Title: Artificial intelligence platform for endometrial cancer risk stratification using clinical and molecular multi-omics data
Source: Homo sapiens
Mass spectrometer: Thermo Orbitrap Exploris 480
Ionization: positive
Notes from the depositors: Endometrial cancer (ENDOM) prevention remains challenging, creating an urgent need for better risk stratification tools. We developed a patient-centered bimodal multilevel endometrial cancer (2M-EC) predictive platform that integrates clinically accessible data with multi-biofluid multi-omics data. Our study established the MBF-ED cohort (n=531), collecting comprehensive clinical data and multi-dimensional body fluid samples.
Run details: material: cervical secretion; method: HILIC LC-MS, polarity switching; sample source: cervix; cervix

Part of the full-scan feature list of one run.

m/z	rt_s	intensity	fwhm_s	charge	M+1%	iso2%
862.630	86	2.4e5	8	-	-	-
832.585	87	2.4e6	16	-	-	-
823.640	87	1.1e6	16	-	-	-
788.557	87	5.9e5	10	-	-	-
272.295	87	3.2e5	18	-	-	-
298.274	87	2.6e5	24	-	-	-
206.102	88	2.7e6	12	-	-	-
769.547	88	1.7e6	18	2	82	-
294.191	88	1.2e6	21	-	-	-
316.173	88	1.0e6	16	-	-	-
283.283	88	9.6e5	16	-	-	-
816.588	88	8.8e5	15	-	-	-
151.061	88	7.6e5	11	-	-	-
734.020	88	7.5e5	15	-	-	-
188.092	88	5.7e5	12	-	-	-
400.670	88	5.6e5	8	-	-	-
88.290	88	4.6e5	14	-	-	-
455.207	88	4.3e5	11	-	-	-
225.133	88	2.7e5	12	-	-	-
773.529	88	2.4e5	14	-	-	-
217.702	88	2.4e5	11	-	-	-
629.315	88	3.8e5	12	-	-	-
385.273	88	3.5e5	16	-	-	-
95.060	88	2.5e5	7	-	-	-
836.614	89	2.3e6	15	-	-	-
833.589	89	1.3e6	16	-	-	-
434.397	89	6.6e5	9	-	-	-
588.239	89	5.3e5	9	1	53	-
522.844	89	3.9e5	17	-	-	-
260.161	89	3.7e5	14	-	-	-
162.076	89	3.3e5	11	-	-	-
390.276	89	2.6e5	14	-	-	-
733.518	90	1.0e6	15	-	-	-
360.199	90	8.7e5	18	-	-	-
437.235	90	8.0e5	11	-	-	-
247.115	90	6.2e5	11	-	-	-
607.508	90	5.1e5	7	1	53	-
611.539	90	4.7e5	16	1	56	-
270.316	90	4.7e5	12	-	-	-
268.264	90	4.6e5	9	-	-	-
